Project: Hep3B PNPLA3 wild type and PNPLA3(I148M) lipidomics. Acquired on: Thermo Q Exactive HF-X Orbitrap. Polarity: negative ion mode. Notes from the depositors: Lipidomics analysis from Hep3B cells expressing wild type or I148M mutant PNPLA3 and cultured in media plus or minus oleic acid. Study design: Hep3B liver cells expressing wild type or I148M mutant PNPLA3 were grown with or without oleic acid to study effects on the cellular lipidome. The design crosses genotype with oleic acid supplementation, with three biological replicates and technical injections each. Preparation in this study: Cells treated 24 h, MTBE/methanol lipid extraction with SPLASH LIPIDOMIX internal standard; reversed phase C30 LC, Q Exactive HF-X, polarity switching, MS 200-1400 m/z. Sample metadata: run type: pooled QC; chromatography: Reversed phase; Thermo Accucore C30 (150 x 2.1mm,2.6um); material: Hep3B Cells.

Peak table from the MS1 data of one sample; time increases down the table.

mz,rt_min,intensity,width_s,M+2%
225.017,0.89,7.9e4,9,-
289.108,0.89,6.8e4,12,-
218.103,0.89,5.1e4,9,-
224.880,0.89,3.8e4,9,-
242.943,0.91,1.5e5,14,-
248.902,0.91,1.4e5,8,-
365.139,0.91,9.6e4,7,-
395.150,0.91,4.9e4,7,-
656.885,0.91,4.7e4,7,-
219.878,0.91,4.6e4,12,-
205.033,0.91,4.4e4,6,-
259.097,0.92,1.9e5,8,-
251.096,0.92,1.7e5,7,-
209.085,0.92,9.3e4,6,-
239.092,0.92,8.6e4,7,-
220.877,0.92,5.3e4,13,-
471.181,0.92,4.8e4,10,-
216.879,0.92,4.7e4,9,-
218.878,0.92,3.9e4,9,-
351.124,0.94,2.1e5,6,-
238.072,0.94,1.7e5,5,-
335.129,0.94,1.5e5,10,-
222.878,0.94,8.6e4,8,-
211.076,0.94,8.1e4,6,-
293.004,0.94,7.5e4,7,-
441.171,0.94,7.2e4,9,-
457.166,0.94,6.6e4,5,-
341.096,0.94,6.1e4,7,-
226.035,0.94,5.5e4,5,-
623.244,0.95,2.6e5,7,9
729.286,0.95,1.6e5,7,-
229.087,0.95,1.0e5,8,-
267.124,0.95,7.9e4,5,-
257.082,0.95,6.8e4,7,-
835.328,0.95,6.7e4,7,-
255.124,0.95,5.6e4,7,-
310.164,0.95,5.5e4,6,-
252.137,0.95,4.3e4,7,-
547.212,0.95,3.9e4,9,-
228.160,0.97,1.6e5,7,-
227.092,0.97,1.0e5,7,-
543.073,0.97,8.1e4,6,-
257.139,0.97,6.7e4,8,-
334.145,0.97,5.4e4,7,-
643.096,0.97,5.0e4,7,-
441.333,0.97,4.8e4,7,-
575.108,0.97,4.5e4,6,-
364.155,0.97,4.3e4,8,-
225.149,0.97,4.0e4,18,-
419.111,0.98,3.2e5,10,-
271.061,0.98,2.8e5,7,-
525.153,0.98,2.1e5,11,-
211.097,0.98,1.7e5,7,-
333.113,0.98,1.6e5,10,-
318.135,0.98,1.1e5,4,-
383.207,0.98,9.6e4,6,-
439.156,0.98,9.1e4,11,-
631.195,0.98,9.0e4,10,-
325.166,0.98,8.5e4,13,-
435.173,0.98,7.0e4,6,-
215.128,0.98,6.6e4,10,-
473.181,0.98,5.3e4,6,-
322.166,0.98,4.4e4,6,-
336.132,0.98,4.0e4,10,-
285.077,1.00,3.2e5,8,-
297.171,1.00,1.3e5,9,-
227.129,1.00,1.1e5,12,-
491.192,1.00,7.0e4,11,-
922.481,1.00,5.2e4,10,-
323.150,1.00,5.1e4,12,-
221.082,1.00,4.3e4,9,-
743.149,1.00,4.3e4,16,-
359.255,1.00,3.8e4,6,-
329.233,1.01,4.5e4,13,-
514.893,1.01,4.3e4,6,-
295.155,1.03,1.5e5,8,-
251.165,1.03,4.2e4,11,-
253.144,1.05,2.0e5,8,-
505.049,1.05,7.7e4,6,-
359.132,1.06,1.7e5,12,-
229.144,1.06,6.8e4,13,-
281.176,1.06,6.0e4,13,-
213.055,1.06,5.3e4,9,-
258.077,1.06,4.7e4,8,-
313.069,1.06,4.4e4,8,-
532.261,1.06,3.8e4,8,-
433.140,1.08,3.4e5,6,-
241.144,1.08,1.3e5,11,-
679.135,1.08,4.8e4,16,-
429.051,1.08,4.3e4,6,-
255.066,1.09,2.9e5,8,-
209.154,1.09,1.4e5,9,-
307.155,1.09,1.2e5,11,-
311.186,1.09,7.2e4,10,-
224.803,1.09,4.2e4,15,-
423.164,1.12,2.4e5,10,-
210.884,1.12,1.4e5,13,-
212.881,1.12,1.2e5,11,-
243.160,1.12,8.9e4,10,-
404.150,1.12,4.2e4,7,-
